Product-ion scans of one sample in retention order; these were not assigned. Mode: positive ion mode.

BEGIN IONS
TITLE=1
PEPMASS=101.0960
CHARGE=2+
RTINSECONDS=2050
53.003 61
55.055 321
56.050 88
57.070 999
58.961 22
59.049 72
59.061 415
60.045 94
72.081 57
83.049 32
83.060 22
84.044 41
119.019 319
END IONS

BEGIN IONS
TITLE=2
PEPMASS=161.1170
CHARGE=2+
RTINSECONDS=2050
87.044 101
101.008 142
119.019 999
120.020 34
133.065 43
137.029 308
143.035 68
179.040 79
179.058 21
END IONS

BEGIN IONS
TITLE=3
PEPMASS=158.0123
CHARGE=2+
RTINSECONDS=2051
56.965 87
98.975 999
116.972 124
116.986 948
134.012 23
134.996 557
152.969 55
153.007 67
END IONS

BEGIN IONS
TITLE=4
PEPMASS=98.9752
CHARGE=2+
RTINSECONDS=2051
56.965 999
57.045 24
98.975 466
116.986 415
END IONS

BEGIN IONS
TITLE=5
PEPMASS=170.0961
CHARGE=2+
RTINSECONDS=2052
59.061 18
68.049 17
70.065 44
92.049 99
93.057 80
111.092 266
112.075 7
170.096 999
END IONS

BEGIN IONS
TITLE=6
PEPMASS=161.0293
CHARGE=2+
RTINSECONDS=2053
87.044 81
101.008 135
119.019 999
120.020 38
133.065 47
137.029 345
143.035 63
161.030 64
179.040 70
END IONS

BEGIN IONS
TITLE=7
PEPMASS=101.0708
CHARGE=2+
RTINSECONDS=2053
53.002 63
55.054 336
56.050 100
57.070 999
59.049 68
59.061 449
60.045 128
72.081 47
83.049 25
84.044 29
101.071 123
119.019 294
END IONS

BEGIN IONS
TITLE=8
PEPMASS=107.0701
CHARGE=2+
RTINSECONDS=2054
52.168 23
52.228 23
53.102 24
59.456 22
63.044 51
64.989 23
67.507 24
68.728 21
73.065 24
79.054 36
89.060 999
91.054 31
103.067 24
107.070 32
110.753 25
123.123 28
END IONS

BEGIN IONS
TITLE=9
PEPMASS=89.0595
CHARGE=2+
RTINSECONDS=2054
52.128 28
55.055 39
55.660 35
57.030 29
58.029 308
70.838 30
71.068 60
72.044 93
72.081 272
75.019 36
75.946 31
86.971 32
89.060 999
91.815 32
109.222 34
END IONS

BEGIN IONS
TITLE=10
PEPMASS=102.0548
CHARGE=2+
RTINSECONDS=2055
56.050 999
57.070 46
58.073 39
60.045 72
74.060 36
84.044 280
102.055 190
END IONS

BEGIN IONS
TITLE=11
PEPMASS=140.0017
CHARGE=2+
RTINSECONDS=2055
56.965 124
98.975 999
116.986 903
134.996 499
153.007 74
END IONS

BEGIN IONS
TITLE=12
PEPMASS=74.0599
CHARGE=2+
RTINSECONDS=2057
56.050 163
57.034 283
59.037 14
74.060 999
END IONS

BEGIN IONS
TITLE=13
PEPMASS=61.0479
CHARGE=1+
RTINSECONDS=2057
61.042 181
61.048 999
END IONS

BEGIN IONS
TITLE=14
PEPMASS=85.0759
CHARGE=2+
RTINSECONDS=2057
52.737 17
53.645 15
57.070 41
58.065 141
60.845 14
60.922 16
62.725 15
65.234 15
66.854 15
67.054 123
67.241 17
68.050 383
79.586 16
85.076 999
88.135 20
89.376 19
100.135 19
100.353 19
100.666 17
END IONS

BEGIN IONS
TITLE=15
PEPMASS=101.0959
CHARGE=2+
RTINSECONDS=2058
53.003 73
53.039 21
55.055 337
56.050 90
57.070 999
59.049 68
59.061 487
60.045 114
72.081 80
83.049 20
83.060 32
84.044 45
119.019 305
END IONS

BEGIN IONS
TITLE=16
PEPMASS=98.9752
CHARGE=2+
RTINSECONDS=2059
56.965 999
57.045 25
71.049 23
98.975 443
116.986 421
END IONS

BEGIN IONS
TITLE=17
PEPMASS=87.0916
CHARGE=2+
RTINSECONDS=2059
59.049 39
59.061 52
70.065 600
87.092 999
END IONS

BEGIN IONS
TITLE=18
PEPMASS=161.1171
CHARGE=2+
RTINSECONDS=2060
87.044 105
101.008 158
119.019 999
119.086 21
120.019 35
133.065 47
137.030 334
143.035 67
179.040 61
179.057 25
END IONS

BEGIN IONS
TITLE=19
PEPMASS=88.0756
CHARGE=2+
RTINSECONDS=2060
56.050 7
60.045 24
70.065 317
71.049 16
71.068 24
72.998 41
88.076 999
END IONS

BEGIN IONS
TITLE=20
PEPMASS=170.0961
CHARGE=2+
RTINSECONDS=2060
59.061 8
68.050 30
70.065 50
92.049 77
93.057 81
111.092 295
112.076 7
153.070 7
170.096 999
END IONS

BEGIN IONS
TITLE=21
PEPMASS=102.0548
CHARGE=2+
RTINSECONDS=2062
56.050 999
57.070 40
58.073 46
60.045 79
74.060 41
84.044 263
84.081 21
102.055 196
END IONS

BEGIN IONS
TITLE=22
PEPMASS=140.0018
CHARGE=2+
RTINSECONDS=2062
56.965 176
98.975 999
116.986 993
134.996 598
153.007 85
END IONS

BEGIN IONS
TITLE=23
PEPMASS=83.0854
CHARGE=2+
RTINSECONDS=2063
53.039 31
55.055 999
56.050 214
83.085 78
END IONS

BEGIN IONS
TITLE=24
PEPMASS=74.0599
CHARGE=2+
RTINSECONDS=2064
56.050 157
57.034 287
59.037 19
74.060 999
END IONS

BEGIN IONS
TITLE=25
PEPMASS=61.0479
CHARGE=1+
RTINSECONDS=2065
61.042 175
61.048 999
END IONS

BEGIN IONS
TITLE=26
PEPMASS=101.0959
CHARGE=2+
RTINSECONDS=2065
53.003 71
55.055 342
56.050 107
57.070 999
58.961 21
59.049 78
59.061 438
60.045 116
72.081 57
83.060 36
84.044 42
119.019 287
END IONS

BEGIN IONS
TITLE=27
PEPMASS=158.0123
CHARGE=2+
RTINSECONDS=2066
56.965 69
98.975 999
116.002 22
116.972 131
116.986 903
134.996 508
152.969 53
153.007 74
END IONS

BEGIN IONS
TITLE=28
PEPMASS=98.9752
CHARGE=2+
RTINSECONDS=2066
56.965 999
57.045 20
71.049 21
98.975 469
116.986 414
END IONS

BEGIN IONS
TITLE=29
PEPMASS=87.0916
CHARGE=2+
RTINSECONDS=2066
53.039 20
59.049 30
59.061 45
69.034 15
70.065 614
87.092 999
END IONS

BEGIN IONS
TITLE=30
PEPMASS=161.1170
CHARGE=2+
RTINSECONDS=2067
87.044 127
101.008 147
119.019 999
119.085 21
120.020 45
133.065 69
137.030 342
143.035 63
179.040 58
179.057 36
END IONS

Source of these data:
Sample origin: Mus musculus
MS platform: Thermo Exactive Plus Orbitrap
Method: HILIC, positive mode
Material: bone marrow-derived macrophages
Time: 9 h
Treatment: cystine starvation plus LPS
Genotype: wild type
This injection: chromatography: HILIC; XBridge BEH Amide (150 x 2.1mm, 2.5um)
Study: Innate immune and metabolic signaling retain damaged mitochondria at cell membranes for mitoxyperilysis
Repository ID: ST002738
